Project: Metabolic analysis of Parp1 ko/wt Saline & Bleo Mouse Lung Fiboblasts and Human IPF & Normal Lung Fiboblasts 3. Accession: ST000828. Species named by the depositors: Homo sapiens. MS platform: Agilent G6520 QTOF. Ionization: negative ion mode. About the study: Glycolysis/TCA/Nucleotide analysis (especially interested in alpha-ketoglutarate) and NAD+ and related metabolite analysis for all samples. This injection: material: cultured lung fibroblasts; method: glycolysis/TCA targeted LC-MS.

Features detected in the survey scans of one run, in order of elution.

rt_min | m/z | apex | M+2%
27.22 | 255.377 | 5.3e2 | -
27.24 | 463.283 | 6.7e2 | -
27.26 | 661.370 | 7.9e2 | -
27.26 | 236.173 | 5.1e2 | -
27.29 | 171.101 | 1.1e3 | -
27.29 | 257.817 | 9.1e2 | -
27.29 | 263.050 | 7.2e2 | -
27.29 | 581.366 | 6.5e2 | -
27.31 | 223.019 | 1.0e3 | -
27.31 | 234.921 | 8.5e2 | -
27.31 | 1063.020 | 6.7e2 | -
27.31 | 635.355 | 6.5e2 | -
27.31 | 345.087 | 5.6e2 | -
27.32 | 313.165 | 6.4e2 | -
27.32 | 192.068 | 6.1e2 | -
27.34 | 959.982 | 1.1e3 | -
27.34 | 271.158 | 9.1e2 | -
27.34 | 489.276 | 8.9e2 | -
27.34 | 121.032 | 8.1e2 | -
27.34 | 663.351 | 7.3e2 | -
27.34 | 444.240 | 7.3e2 | -
27.36 | 994.024 | 6.2e2 | -
27.37 | 208.074 | 1.1e3 | -
27.37 | 292.886 | 6.4e2 | -
27.37 | 503.269 | 5.9e2 | -
27.39 | 768.523 | 5.1e2 | -
27.41 | 274.052 | 7.4e2 | -
27.41 | 219.842 | 6.3e2 | -
27.42 | 423.087 | 6.7e2 | -
27.42 | 1007.993 | 6.3e2 | -
27.42 | 327.017 | 5.7e2 | -
27.44 | 755.981 | 9.1e2 | -
27.44 | 339.030 | 7.9e2 | -
27.44 | 249.158 | 7.7e2 | -
27.44 | 156.944 | 6.4e2 | -
27.44 | 501.259 | 5.4e2 | -
27.44 | 603.957 | 5.0e2 | -
27.44 | 211.064 | 4.9e2 | -
27.46 | 513.299 | 6.1e2 | -
27.46 | 152.936 | 5.5e2 | -
27.46 | 116.072 | 5.4e2 | -
27.46 | 437.104 | 5.4e2 | -
27.46 | 1046.005 | 5.3e2 | -
27.47 | 155.946 | 8.4e2 | -
27.47 | 470.254 | 7.4e2 | -
27.47 | 645.449 | 6.6e2 | -
27.47 | 209.069 | 5.2e2 | -
27.49 | 209.934 | 9.2e2 | -
27.49 | 177.039 | 8.2e2 | -
27.49 | 1010.021 | 5.9e2 | -
27.51 | 174.058 | 7.6e2 | -
27.51 | 233.921 | 6.6e2 | -
27.54 | 128.034 | 1.0e3 | -
27.54 | 673.478 | 8.2e2 | -
27.54 | 693.973 | 6.2e2 | -
27.54 | 794.549 | 5.1e2 | -
27.56 | 171.137 | 1.1e3 | -
27.56 | 1080.010 | 6.9e2 | -
27.57 | 121.031 | 8.3e2 | -
27.57 | 336.897 | 8.1e2 | -
27.59 | 305.019 | 9.5e2 | -
27.61 | 284.267 | 1.2e3 | -
27.61 | 219.847 | 6.2e2 | -
27.62 | 1008.007 | 7.4e2 | -
27.62 | 433.291 | 6.1e2 | -
27.66 | 274.052 | 9.6e2 | -
27.66 | 209.066 | 6.8e2 | -
27.67 | 253.219 | 8.7e2 | -
27.67 | 255.825 | 7.7e2 | -
27.69 | 723.497 | 7.1e2 | -
27.71 | 766.524 | 5.6e2 | -
27.71 | 792.565 | 5.1e2 | -
27.72 | 279.232 | 6.5e2 | -
27.72 | 151.052 | 5.2e2 | -
27.74 | 345.086 | 7.9e2 | -
27.74 | 130.087 | 6.8e2 | -
27.74 | 249.160 | 6.0e2 | -
27.74 | 909.052 | 5.0e2 | -
27.74 | 884.010 | 4.9e2 | -
27.76 | 347.007 | 6.1e2 | -
27.76 | 941.007 | 5.6e2 | -
27.76 | 725.519 | 5.2e2 | -
27.76 | 250.038 | 5.1e2 | -
27.77 | 171.100 | 8.9e2 | -
27.77 | 192.069 | 8.1e2 | -
27.77 | 219.844 | 5.5e2 | -
27.79 | 150.934 | 7.0e2 | -
27.79 | 503.272 | 5.6e2 | -
27.81 | 423.089 | 6.7e2 | -
27.81 | 435.080 | 5.2e2 | -
27.84 | 299.003 | 9.9e2 | -
27.84 | 174.988 | 9.1e2 | -
27.84 | 766.533 | 5.7e2 | -
27.84 | 897.021 | 5.4e2 | -
27.84 | 250.978 | 5.3e2 | -
27.86 | 325.017 | 1.0e3 | -
27.86 | 661.375 | 5.4e2 | -
27.86 | 211.064 | 5.3e2 | -
27.87 | 177.036 | 8.0e2 | -
27.89 | 309.171 | 8.3e2 | -
27.89 | 199.166 | 6.4e2 | -
27.89 | 723.505 | 5.3e2 | -
27.91 | 227.202 | 1.1e3 | -
27.91 | 330.922 | 9.2e2 | -
27.91 | 1008.004 | 7.8e2 | -
27.91 | 112.983 | 6.0e2 | -
27.91 | 113.021 | 5.7e2 | -
27.91 | 722.504 | 5.6e2 | -
27.91 | 387.020 | 5.3e2 | -
27.91 | 313.167 | 5.2e2 | -
27.92 | 271.156 | 7.9e2 | -
27.92 | 747.511 | 5.5e2 | -
27.92 | 332.916 | 5.3e2 | -
27.94 | 768.526 | 1.0e3 | -
27.94 | 116.926 | 5.0e2 | -
27.96 | 867.991 | 5.4e2 | -
27.96 | 999.012 | 5.0e2 | -
27.97 | 299.002 | 1.0e3 | -
27.99 | 312.908 | 9.1e2 | -
27.99 | 262.064 | 5.2e2 | -
28.01 | 768.530 | 9.1e2 | -
28.01 | 234.920 | 8.2e2 | -
28.01 | 156.949 | 5.3e2 | -
28.01 | 225.078 | 5.2e2 | -
28.01 | 187.096 | 5.0e2 | -
28.02 | 305.018 | 1.0e3 | -
28.02 | 249.159 | 4.9e2 | -
28.04 | 312.170 | 1.2e3 | -
28.04 | 345.087 | 8.1e2 | -
28.04 | 257.817 | 8.1e2 | -
28.04 | 309.176 | 5.9e2 | -
28.04 | 116.073 | 5.9e2 | -
28.06 | 211.062 | 6.5e2 | -
28.07 | 444.969 | 5.3e2 | -
28.09 | 1005.963 | 1.1e3 | -
28.09 | 856.982 | 9.1e2 | -
28.09 | 351.217 | 6.1e2 | -
28.11 | 233.921 | 7.3e2 | -
28.11 | 882.021 | 6.9e2 | -
28.12 | 1034.983 | 7.8e2 | -
28.12 | 192.071 | 5.1e2 | -
28.14 | 250.039 | 6.0e2 | -
28.14 | 287.910 | 5.6e2 | -
28.16 | 269.243 | 8.5e2 | -
28.16 | 336.897 | 7.3e2 | -
28.16 | 1034.993 | 7.2e2 | -
28.16 | 177.040 | 6.3e2 | -
28.16 | 769.531 | 5.2e2 | -
28.16 | 603.958 | 4.9e2 | -
28.17 | 257.236 | 6.5e2 | -
28.17 | 723.500 | 6.5e2 | -
28.17 | 236.179 | 6.3e2 | -
28.17 | 437.102 | 5.5e2 | -
28.17 | 332.915 | 5.1e2 | -
28.19 | 487.285 | 7.1e2 | -
28.19 | 209.072 | 6.3e2 | -
28.19 | 435.084 | 6.2e2 | -
28.21 | 792.568 | 8.4e2 | -
28.21 | 271.155 | 7.8e2 | -
28.21 | 417.073 | 7.6e2 | -
28.21 | 197.808 | 6.7e2 | -
28.21 | 313.168 | 5.6e2 | -
28.21 | 242.218 | 5.3e2 | -
28.21 | 748.519 | 5.1e2 | -
28.22 | 195.031 | 6.7e2 | -
28.22 | 195.904 | 5.5e2 | -
28.22 | 230.987 | 5.4e2 | -
28.22 | 724.498 | 5.3e2 | -
28.22 | 345.007 | 5.1e2 | -
28.22 | 722.502 | 5.0e2 | -
28.24 | 262.059 | 7.3e2 | -
28.24 | 286.101 | 4.9e2 | -
28.26 | 199.169 | 7.0e2 | -
28.26 | 314.905 | 5.3e2 | -
28.27 | 312.173 | 9.4e2 | -
28.27 | 794.554 | 8.6e2 | -
28.27 | 287.915 | 5.5e2 | -
28.29 | 309.173 | 7.9e2 | -
28.29 | 156.945 | 5.4e2 | -
28.29 | 113.020 | 5.3e2 | -
28.31 | 265.145 | 9.4e2 | -
28.31 | 174.989 | 6.5e2 | -
28.31 | 192.069 | 6.0e2 | -
28.32 | 171.101 | 1.0e3 | -
28.32 | 339.028 | 8.9e2 | -
28.32 | 999.007 | 5.2e2 | -
28.34 | 129.091 | 8.7e2 | -
28.34 | 257.924 | 6.0e2 | -
28.36 | 982.487 | 6.3e2 | -
28.36 | 316.060 | 5.5e2 | -
28.37 | 882.023 | 5.4e2 | -
28.37 | 380.985 | 5.0e2 | -
28.41 | 347.013 | 5.4e2 | -
28.42 | 173.956 | 1.0e3 | -
28.42 | 234.923 | 7.2e2 | -
28.42 | 487.292 | 5.9e2 | -
28.42 | 249.161 | 5.1e2 | -
28.44 | 257.235 | 5.1e2 | -
28.44 | 155.946 | 5.1e2 | -
28.46 | 330.917 | 1.1e3 | -
28.46 | 192.956 | 5.3e2 | -
28.47 | 171.102 | 1.0e3 | -
28.49 | 174.954 | 1.2e3 | -
28.49 | 269.246 | 8.5e2 | -
28.51 | 271.086 | 7.1e2 | -
28.51 | 209.064 | 5.5e2 | -
28.51 | 757.981 | 5.0e2 | -
28.52 | 195.029 | 6.4e2 | -
28.52 | 151.051 | 5.5e2 | -
28.54 | 856.978 | 8.8e2 | -
28.54 | 1046.008 | 7.4e2 | -
28.54 | 351.221 | 5.4e2 | -
28.54 | 470.260 | 5.4e2 | -
28.54 | 112.984 | 5.3e2 | -
28.56 | 171.102 | 1.1e3 | -
28.56 | 1177.236 | 5.2e2 | -
28.57 | 253.017 | 5.4e2 | -
28.57 | 116.928 | 5.2e2 | -
28.59 | 174.987 | 7.9e2 | -
28.61 | 1034.989 | 9.0e2 | -
28.61 | 305.021 | 7.9e2 | -
28.61 | 999.016 | 6.6e2 | -
28.61 | 794.562 | 6.1e2 | -
28.61 | 181.005 | 5.3e2 | -
28.62 | 250.976 | 5.5e2 | -
28.64 | 299.002 | 7.6e2 | -
28.64 | 271.158 | 7.0e2 | -
28.64 | 435.078 | 5.7e2 | -
28.64 | 257.816 | 5.5e2 | -
28.66 | 1008.000 | 9.4e2 | -
28.67 | 312.907 | 9.9e2 | -
28.67 | 265.147 | 9.5e2 | -
28.67 | 935.966 | 9.0e2 | -
28.67 | 940.998 | 8.5e2 | -
28.67 | 715.969 | 7.8e2 | -
28.67 | 223.020 | 7.8e2 | -
28.67 | 151.054 | 7.7e2 | -
28.67 | 897.016 | 7.1e2 | -
28.67 | 603.957 | 7.1e2 | -
28.67 | 209.067 | 6.9e2 | -
28.67 | 968.999 | 6.2e2 | -
28.67 | 303.232 | 5.8e2 | -
28.67 | 357.930 | 5.5e2 | -
28.67 | 345.007 | 5.4e2 | -
28.67 | 1006.981 | 5.0e2 | -
28.71 | 723.495 | 6.3e2 | -
28.74 | 174.953 | 1.1e3 | -
28.74 | 330.922 | 9.0e2 | -
28.74 | 982.292 | 8.0e2 | -
28.74 | 487.290 | 7.3e2 | -
28.74 | 242.217 | 5.8e2 | -
28.76 | 332.917 | 5.2e2 | -
28.76 | 155.946 | 5.0e2 | -
28.77 | 284.267 | 1.2e3 | -
28.77 | 305.248 | 6.3e2 | -
28.79 | 150.936 | 6.7e2 | -
28.79 | 250.037 | 6.3e2 | -
28.79 | 152.933 | 6.2e2 | -
28.79 | 262.064 | 5.3e2 | -
28.79 | 176.895 | 5.0e2 | -
28.81 | 233.926 | 7.0e2 | -
28.81 | 257.924 | 5.2e2 | -
28.81 | 236.176 | 5.0e2 | -
28.84 | 209.933 | 9.5e2 | -
28.84 | 345.084 | 6.7e2 | -
28.84 | 292.892 | 6.0e2 | -
28.86 | 199.169 | 6.8e2 | -
28.87 | 174.986 | 6.8e2 | -
28.87 | 225.080 | 5.3e2 | -
28.87 | 487.283 | 5.2e2 | -
28.89 | 177.038 | 1.0e3 | -
28.89 | 299.004 | 9.5e2 | -
28.89 | 176.987 | 8.6e2 | -
28.89 | 999.019 | 5.7e2 | -
28.89 | 185.154 | 5.7e2 | -
28.89 | 118.968 | 5.5e2 | -
28.89 | 726.511 | 4.9e2 | -
28.91 | 325.183 | 9.9e2 | -
28.91 | 274.051 | 9.8e2 | -
28.91 | 257.817 | 6.3e2 | -
28.91 | 113.017 | 5.7e2 | -
28.91 | 211.063 | 5.6e2 | -
28.91 | 423.096 | 5.5e2 | -
28.91 | 286.101 | 5.1e2 | -
28.92 | 978.975 | 9.5e2 | -
28.92 | 387.018 | 6.0e2 | -
28.92 | 1080.008 | 6.0e2 | -
28.92 | 785.975 | 5.8e2 | -
28.92 | 997.295 | 4.9e2 | -
28.94 | 195.903 | 5.9e2 | -
28.96 | 174.991 | 8.4e2 | -
28.96 | 994.028 | 5.9e2 | -
28.97 | 173.955 | 7.8e2 | -
28.97 | 336.896 | 7.6e2 | -
28.99 | 112.985 | 6.3e2 | -
29.01 | 150.931 | 7.4e2 | -
29.01 | 380.990 | 6.3e2 | -
29.01 | 183.004 | 5.5e2 | -
29.02 | 303.232 | 6.1e2 | -
29.02 | 249.975 | 5.3e2 | -
29.02 | 316.064 | 5.2e2 | -
29.04 | 725.510 | 8.6e2 | -
29.04 | 176.894 | 6.0e2 | -
29.04 | 423.088 | 5.6e2 | -
29.04 | 157.087 | 4.9e2 | -
29.06 | 253.217 | 1.2e3 | -
29.06 | 286.099 | 5.4e2 | -
29.07 | 250.975 | 6.0e2 | -
29.07 | 209.065 | 6.0e2 | -
29.07 | 209.932 | 5.8e2 | -
29.07 | 351.217 | 5.5e2 | -
29.09 | 173.957 | 9.4e2 | -
29.09 | 325.015 | 6.9e2 | -
29.09 | 269.244 | 6.8e2 | -
29.09 | 357.928 | 6.7e2 | -
29.09 | 142.019 | 5.1e2 | -
29.11 | 174.987 | 7.2e2 | -
29.12 | 234.923 | 6.6e2 | -
29.14 | 279.231 | 7.3e2 | -
29.14 | 276.052 | 5.4e2 | -
29.16 | 417.072 | 8.0e2 | -
29.16 | 345.084 | 6.9e2 | -
29.16 | 271.086 | 6.3e2 | -
29.16 | 250.040 | 5.9e2 | -
29.16 | 724.496 | 5.3e2 | -
29.17 | 183.007 | 8.7e2 | -
29.17 | 197.805 | 6.4e2 | -
29.19 | 223.024 | 7.8e2 | -
29.19 | 116.073 | 6.3e2 | -
29.19 | 271.155 | 5.3e2 | -
29.19 | 187.099 | 5.0e2 | -
29.21 | 209.934 | 7.3e2 | -
29.22 | 263.055 | 1.2e3 | -
29.22 | 121.031 | 1.1e3 | -
29.22 | 274.050 | 9.1e2 | -
29.22 | 309.176 | 8.9e2 | -
29.24 | 897.011 | 1.1e3 | -
29.24 | 693.973 | 1.1e3 | -
29.24 | 357.930 | 9.8e2 | -
29.24 | 603.961 | 8.5e2 | -
29.24 | 347.012 | 8.4e2 | -
29.24 | 444.973 | 6.3e2 | -
29.24 | 999.006 | 6.1e2 | -
29.24 | 314.903 | 6.0e2 | -
29.24 | 351.221 | 5.5e2 | -
29.24 | 272.880 | 5.4e2 | -
29.24 | 866.997 | 5.2e2 | -
29.26 | 982.300 | 6.2e2 | -
29.26 | 339.027 | 6.1e2 | -
29.27 | 279.229 | 7.8e2 | -
29.29 | 177.039 | 8.3e2 | -
29.31 | 176.986 | 7.1e2 | -
29.31 | 195.033 | 7.0e2 | -
29.32 | 174.987 | 8.5e2 | -
29.32 | 250.979 | 8.2e2 | -
29.32 | 234.920 | 5.5e2 | -
29.34 | 199.168 | 7.9e2 | -
29.34 | 271.157 | 7.3e2 | -
29.34 | 435.086 | 5.8e2 | -
29.34 | 423.089 | 5.5e2 | -
29.34 | 1010.020 | 5.3e2 | -
29.36 | 785.978 | 9.2e2 | -
29.36 | 999.020 | 7.4e2 | -
29.36 | 723.485 | 6.8e2 | -
29.36 | 724.989 | 6.4e2 | -
29.36 | 968.993 | 6.2e2 | -
29.36 | 387.020 | 5.6e2 | -
29.36 | 469.943 | 5.2e2 | -
29.36 | 737.498 | 5.0e2 | -
29.37 | 1008.000 | 1.0e3 | -
29.37 | 725.510 | 8.5e2 | -
29.37 | 223.019 | 8.2e2 | -
29.37 | 897.027 | 6.6e2 | -
29.37 | 303.228 | 5.9e2 | -
29.37 | 250.037 | 5.8e2 | -
29.37 | 195.904 | 5.7e2 | -
29.37 | 1063.024 | 5.4e2 | -
29.37 | 183.004 | 5.4e2 | -
29.42 | 269.246 | 8.6e2 | -
29.44 | 1034.988 | 1.1e3 | -
29.46 | 112.985 | 9.0e2 | -
29.46 | 209.069 | 7.3e2 | -
29.47 | 305.024 | 9.5e2 | -
29.47 | 316.059 | 6.9e2 | -
29.47 | 152.934 | 6.9e2 | -
29.47 | 280.977 | 5.2e2 | -
29.49 | 1031.014 | 1.2e3 | -
29.49 | 1080.005 | 5.5e2 | -
29.49 | 960.996 | 5.0e2 | -
29.51 | 325.014 | 7.9e2 | -
29.51 | 339.032 | 7.9e2 | -
29.51 | 1177.240 | 6.1e2 | -
29.51 | 723.975 | 5.2e2 | -
29.52 | 325.183 | 8.8e2 | -
29.52 | 271.083 | 7.7e2 | -
29.52 | 257.922 | 5.4e2 | -
29.54 | 176.988 | 8.7e2 | -
29.54 | 339.026 | 6.9e2 | -
29.54 | 380.994 | 5.2e2 | -
29.59 | 174.953 | 9.7e2 | -
